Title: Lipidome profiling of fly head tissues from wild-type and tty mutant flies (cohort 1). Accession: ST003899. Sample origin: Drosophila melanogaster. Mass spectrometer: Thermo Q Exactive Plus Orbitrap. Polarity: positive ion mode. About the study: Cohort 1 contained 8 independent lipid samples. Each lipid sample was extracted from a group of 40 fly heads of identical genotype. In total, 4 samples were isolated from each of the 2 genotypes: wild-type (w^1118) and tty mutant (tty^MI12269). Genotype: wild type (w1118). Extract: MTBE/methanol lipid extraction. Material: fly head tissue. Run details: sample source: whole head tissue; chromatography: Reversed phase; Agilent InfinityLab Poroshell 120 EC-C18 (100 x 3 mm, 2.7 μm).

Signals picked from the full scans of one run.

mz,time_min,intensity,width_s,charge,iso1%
391.284,14.71,1.6e6,60,1,27
766.656,14.71,1.3e6,8,1,51
599.504,14.71,1.2e6,21,1,40
419.316,14.71,1.2e6,54,1,30
784.666,14.71,1.1e6,10,1,49
338.342,14.71,9.6e5,56,1,25
980.278,14.71,9.2e5,3,1,83
652.587,14.71,8.0e5,12,1,39
752.640,14.71,7.8e5,12,1,50
740.640,14.71,7.6e5,4,1,48
792.671,14.71,7.3e5,8,1,58
343.154,14.71,7.3e5,52,1,23
614.572,14.72,1.8e6,10,1,42
640.588,14.80,4.0e6,10,1,44
654.567,14.84,2.6e7,9,1,44
724.645,14.84,1.1e6,10,1,48
642.567,14.85,1.3e6,10,1,41
738.661,14.85,7.9e5,17,-,-
692.582,14.85,1.4e6,12,1,50
680.582,14.89,5.9e6,11,1,45
850.535,14.89,1.0e6,11,-,-
780.671,14.89,7.6e5,16,-,-
656.582,14.95,2.8e7,9,-,-
668.582,14.95,4.7e6,11,1,50
684.615,14.95,1.0e6,5,1,48
657.586,14.97,1.2e7,9,1,25
726.661,14.97,1.2e6,10,-,-
425.341,14.97,7.2e5,9,1,30
706.598,14.98,3.0e6,10,-,-
740.677,15.00,1.4e6,13,1,47
694.598,15.01,5.4e6,12,1,48
707.601,15.01,1.8e6,10,-,-
710.630,15.04,1.4e6,6,-,-
682.598,15.04,4.4e7,10,-,-
684.604,15.04,4.9e6,7,1,14
683.601,15.07,2.0e7,10,-,-
670.598,15.07,6.1e6,10,1,44
752.676,15.07,1.9e6,10,1,53
752.640,15.07,9.2e5,11,-,-
732.614,15.07,7.7e5,11,-,-
687.553,15.07,7.6e5,10,1,40
766.692,15.08,2.3e6,15,-,-
720.613,15.10,3.0e6,10,1,47
814.671,15.11,5.1e6,8,1,59
767.695,15.11,1.2e6,15,-,-
808.703,15.12,8.1e5,26,1,59
708.614,15.14,3.3e7,9,1,50
696.614,15.15,1.6e7,10,1,46
792.708,15.15,1.9e6,15,1,57
778.692,15.15,1.6e6,9,1,57
744.592,15.16,1.7e6,10,-,-
712.645,15.16,1.8e6,4,1,52
689.570,15.17,1.1e6,8,-,-
745.596,15.19,9.3e5,9,-,-
684.614,15.20,9.8e7,10,1,47
734.629,15.21,1.1e7,11,1,53
754.692,15.21,5.9e6,11,1,49
769.711,15.21,4.5e6,10,-,-
439.378,15.21,1.4e6,11,-,-
724.634,15.23,1.1e6,6,1,19
768.707,15.23,7.9e6,11,-,-
738.661,15.23,1.5e6,4,-,-
770.714,15.23,1.4e6,11,1,20
756.698,15.23,8.4e5,10,-,-
722.629,15.26,1.1e7,12,1,50
760.645,15.26,2.8e6,11,1,56
715.584,15.26,1.2e6,11,1,66
710.629,15.28,1.3e8,11,1,48
780.707,15.28,7.1e6,11,1,54
713.637,15.28,2.8e6,7,1,16
794.723,15.30,9.5e6,11,1,54
806.687,15.30,9.7e5,8,-,-
465.394,15.30,8.4e5,11,-,-
780.672,15.30,8.0e5,11,1,60
698.630,15.31,1.8e7,9,1,47
748.645,15.31,4.4e6,10,-,-
836.734,15.31,7.2e5,23,-,-
786.660,15.33,7.4e5,10,1,57
736.645,15.34,9.0e7,10,1,49
749.648,15.34,2.3e6,10,-,-
741.600,15.34,8.8e5,9,1,48
739.653,15.35,1.7e6,6,-,-
807.726,15.36,2.2e6,10,-,-
762.660,15.38,4.2e7,9,1,53
724.645,15.38,3.3e7,9,1,49
820.739,15.38,6.0e6,10,1,54
806.723,15.38,4.5e6,10,-,-
774.660,15.38,1.7e6,10,1,52
832.739,15.38,1.3e6,10,1,60
740.677,15.40,1.4e6,3,1,73
717.600,15.42,1.3e6,8,1,46
712.645,15.43,1.7e8,9,1,48
796.739,15.43,1.8e7,10,-,-
750.660,15.43,1.7e7,11,1,53
782.723,15.43,1.2e7,10,1,55
846.754,15.43,1.8e6,12,1,61
467.410,15.44,3.5e6,10,1,35
766.692,15.45,1.4e6,4,1,68
797.742,15.46,1.0e7,10,1,28
788.676,15.47,1.0e7,10,1,55
743.616,15.49,1.1e6,11,-,-
738.661,15.51,1.9e8,10,1,51
822.754,15.51,1.6e7,12,1,58
808.739,15.51,1.1e7,12,1,57
814.692,15.51,2.4e6,10,-,-
493.425,15.51,1.7e6,14,-,-
741.669,15.52,4.7e6,9,1,14
744.619,15.52,8.2e5,11,1,24
776.676,15.53,9.2e6,12,1,53
815.695,15.54,1.2e6,11,-,-
764.676,15.56,1.5e8,10,1,55
726.661,15.56,2.1e7,11,1,53
834.754,15.56,6.9e6,11,1,56
795.628,15.56,1.8e6,9,-,-
769.632,15.56,1.1e6,10,-,-
767.684,15.57,3.8e6,8,1,14
848.770,15.59,1.1e7,10,-,-
813.658,15.59,9.5e6,9,-,-
796.631,15.59,1.1e6,9,1,39
882.733,15.59,7.4e5,10,-,-
849.773,15.61,6.0e6,10,1,30
860.770,15.61,3.3e6,9,1,59
814.662,15.61,2.8e6,9,1,21
790.691,15.62,9.2e7,9,1,54
752.676,15.62,3.3e7,9,1,53
812.655,15.62,1.6e7,9,-,-
874.786,15.62,4.8e6,10,1,67
802.691,15.62,3.7e6,9,1,53
793.700,15.62,2.5e6,7,-,-
886.785,15.64,9.3e5,10,1,63
778.691,15.65,3.5e7,10,1,53
816.707,15.65,3.2e7,9,1,57
900.801,15.65,1.3e6,10,-,-
819.717,15.65,9.3e5,5,-,-
781.699,15.65,9.2e5,6,1,17
740.676,15.68,1.2e8,8,1,50
824.770,15.68,1.2e7,10,1,60
810.754,15.68,8.7e6,10,1,62
495.441,15.68,2.6e6,10,-,-
901.804,15.68,8.3e5,10,-,-
745.632,15.68,7.4e5,7,1,67
806.713,15.70,2.1e6,8,-,-
826.776,15.71,2.2e6,10,-,-
804.707,15.73,1.3e7,13,1,58
842.723,15.73,5.4e6,9,1,61
496.444,15.73,8.4e5,11,1,18
766.692,15.74,2.0e8,10,1,53
836.770,15.74,1.2e7,11,1,60
771.647,15.74,1.3e6,10,1,54
850.785,15.76,1.8e7,11,1,60
756.699,15.77,1.6e6,11,-,-
795.716,15.78,6.2e6,10,-,-
521.457,15.78,1.9e6,11,1,36
868.739,15.78,7.9e5,12,1,71
792.707,15.79,2.1e8,12,1,54
547.472,15.79,1.0e6,12,1,36
890.808,15.80,8.4e5,4,-,-
876.801,15.81,1.6e7,12,1,62
754.692,15.81,1.1e7,11,1,53
862.785,15.81,1.0e7,12,1,60
830.723,15.81,3.5e6,13,1,63
797.663,15.82,1.1e6,13,1,54
796.720,15.82,9.6e5,8,-,-
818.723,15.84,1.3e8,11,1,58
889.805,15.84,3.1e6,10,-,-
782.714,15.85,5.4e6,10,-,-
888.801,15.87,5.4e6,10,-,-
780.708,15.88,3.5e7,11,1,54
902.817,15.89,8.1e6,11,1,64
783.716,15.90,9.5e5,10,-,-
844.738,15.91,6.0e7,8,1,61
806.723,15.91,4.3e7,9,1,56
928.833,15.91,2.5e6,8,1,62
856.738,15.91,7.9e5,9,1,49
914.817,15.92,1.8e6,9,1,68
768.708,15.95,3.9e7,8,1,53
832.738,15.95,1.6e7,12,1,58
870.754,15.95,9.0e6,9,1,67
852.801,15.96,4.9e6,9,1,66
838.785,15.96,3.3e6,10,1,60
880.717,15.96,1.8e6,9,-,-
799.678,15.96,1.1e6,11,-,-
796.729,15.99,3.9e7,9,-,-
865.804,15.99,9.7e6,10,-,-
794.723,16.01,2.4e8,9,1,54
878.817,16.01,2.5e7,11,1,61
864.801,16.01,1.7e7,10,-,-
797.732,16.01,7.5e6,9,1,15
866.807,16.01,2.9e6,9,1,26
549.488,16.01,2.2e6,11,-,-
881.721,16.01,1.3e6,9,-,-
896.771,16.01,1.1e6,10,1,65
821.742,16.04,1.5e8,12,-,-
890.817,16.04,1.3e7,12,1,70
820.739,16.06,2.6e8,12,-,-
824.751,16.06,1.3e6,10,-,-
905.836,16.07,1.4e7,13,-,-
825.693,16.07,1.2e6,13,-,-
904.832,16.10,2.1e7,13,-,-
782.724,16.10,4.5e6,13,-,-
784.730,16.10,7.4e5,12,-,-
859.757,16.12,2.0e6,17,-,-
847.757,16.12,8.2e7,12,-,-
810.746,16.12,6.0e6,11,-,-
916.833,16.12,5.8e6,11,-,-
783.727,16.12,2.1e6,13,-,-
846.754,16.16,1.4e8,12,-,-
858.754,16.16,3.3e6,17,-,-
850.766,16.16,7.6e5,9,-,-
851.708,16.16,7.6e5,10,1,64
872.770,16.17,4.5e7,9,1,61
808.739,16.17,3.9e7,11,1,57
930.848,16.17,8.8e6,11,1,70
917.836,16.17,3.9e6,11,-,-
956.864,16.17,2.0e6,9,1,71
942.848,16.17,1.6e6,9,1,67
811.748,16.18,1.2e6,12,1,27
367.336,16.19,1.1e6,10,-,-
834.754,16.21,4.1e7,9,1,59
860.770,16.22,1.3e7,10,1,61
898.786,16.22,4.1e6,8,1,65
379.336,16.22,1.7e6,9,1,35
797.743,16.25,7.3e6,8,1,29
829.798,16.25,3.5e6,8,1,49
881.837,16.25,1.1e6,8,1,31
867.821,16.25,7.9e5,8,-,-
827.710,16.26,1.2e6,12,1,69
822.755,16.28,2.2e8,11,1,56
906.848,16.28,2.3e7,12,1,63
892.832,16.28,1.5e7,11,1,64
918.848,16.36,1.2e7,13,1,65
852.781,16.37,1.3e6,11,-,-
848.770,16.38,2.2e8,13,1,61
932.864,16.38,1.8e7,13,1,66
811.759,16.38,1.4e6,13,1,31
853.725,16.38,1.2e6,16,1,57
575.504,16.38,7.9e5,14,-,-
959.883,16.42,3.4e6,12,-,-
945.867,16.42,2.7e6,12,-,-
839.780,16.43,1.2e6,11,-,-
958.880,16.44,4.7e6,12,-,-
944.864,16.44,3.8e6,12,-,-
874.785,16.46,8.8e7,12,1,64
836.770,16.46,3.4e7,12,1,57
900.801,16.46,1.1e7,10,-,-
901.804,16.50,7.0e6,10,-,-
862.785,16.51,3.2e7,9,1,60
886.785,16.51,2.2e6,12,1,62
888.801,16.52,5.2e6,21,1,68
367.336,16.52,4.9e6,9,1,33
825.774,16.55,5.0e6,8,1,32
650.587,16.56,1.2e6,8,1,51
850.786,16.58,1.7e8,11,1,59
920.864,16.58,1.1e7,11,1,65
855.741,16.58,1.5e6,13,1,55
664.603,16.58,8.4e5,13,-,-
934.879,16.60,1.4e7,12,1,68
947.883,16.63,5.7e6,12,-,-
577.519,16.63,1.4e6,14,-,-
961.899,16.64,7.7e6,11,1,34
377.320,16.68,1.1e6,14,-,-
876.801,16.69,1.7e8,12,1,63
946.880,16.69,8.5e6,12,-,-
948.890,16.69,2.5e6,15,-,-
676.603,16.69,1.6e6,12,1,49
963.904,16.69,7.3e5,9,1,21
902.817,16.70,1.2e7,12,1,62
960.895,16.70,1.1e7,11,-,-
881.756,16.70,1.4e6,14,1,58
578.522,16.70,7.3e5,12,-,-
864.802,16.73,2.4e7,12,-,-
839.790,16.73,1.1e6,13,-,-
949.899,16.74,1.3e6,11,1,35
865.805,16.76,1.4e7,12,1,32
890.817,16.81,9.4e6,12,1,65
916.833,16.85,9.6e5,23,1,79
834.791,16.87,1.4e6,11,1,63
367.336,16.90,3.9e7,10,1,30
649.592,16.90,4.2e6,10,1,49
666.618,16.91,8.2e6,11,1,49
853.806,16.91,2.5e6,11,1,37
860.807,16.91,1.2e6,12,1,60
878.817,16.95,3.8e7,10,1,61
962.911,16.95,1.9e6,11,1,67
680.624,16.95,2.1e6,8,1,17
379.336,16.96,5.3e7,11,1,32
678.618,16.96,2.0e7,11,-,-
661.592,16.97,3.7e6,11,1,53
679.622,17.02,1.0e7,11,-,-
904.833,17.02,1.1e7,11,1,65
683.574,17.02,8.1e5,12,1,57
930.848,17.07,1.2e6,13,1,66
892.833,17.08,6.8e6,12,1,59
383.367,17.08,1.1e6,13,-,-
381.351,17.13,3.8e7,14,1,30
663.608,17.13,5.4e6,12,1,50
837.810,17.14,7.6e5,10,-,-
680.634,17.19,1.1e7,14,1,50
397.383,17.19,1.5e6,12,1,35
919.852,17.19,1.1e6,17,-,-
836.806,17.19,1.1e6,10,-,-
685.589,17.19,1.0e6,12,-,-
862.822,17.20,2.3e6,10,1,66
881.837,17.27,8.9e5,11,1,35
888.838,17.27,1.5e6,11,-,-
371.358,17.30,1.9e6,11,1,11
369.352,17.33,4.8e7,11,1,30
674.672,17.33,1.4e6,10,-,-
889.841,17.33,1.0e6,12,-,-
675.678,17.34,2.0e7,11,1,49
906.849,17.34,8.3e6,10,1,61
395.367,17.34,3.2e6,11,1,32
694.650,17.34,1.8e6,11,1,50
932.864,17.39,2.3e6,13,1,65
383.367,17.54,1.3e7,10,1,31
682.650,17.54,4.5e6,10,1,52
665.623,17.54,1.3e6,9,1,42
920.864,17.54,1.1e6,15,-,-
864.838,17.54,1.0e6,9,1,67
397.383,17.68,2.1e7,8,1,32
696.665,17.68,8.5e6,8,1,52
448.327,17.68,6.2e6,2,1,25
462.343,17.68,4.9e6,2,1,26
378.249,17.68,3.5e6,36,1,20
890.854,17.68,1.9e6,10,1,70
391.284,17.68,1.6e6,286,-,-
371.316,17.68,1.5e6,114,-,-
343.154,17.68,8.1e5,2,1,26
701.621,17.68,7.8e5,11,1,49
916.870,17.68,7.5e5,9,1,72
934.880,17.72,2.0e6,10,1,65
960.896,17.78,1.1e6,12,1,60
1195.125,18.15,1.5e6,11,1,89
338.342,19.52,1.3e6,214,1,21
419.316,19.52,1.2e6,31,-,-
537.879,20.69,9.6e5,84,1,14
593.943,21.02,1.1e6,40,1,29
565.911,21.02,1.0e6,342,1,24
383.204,21.46,2.2e6,228,1,19
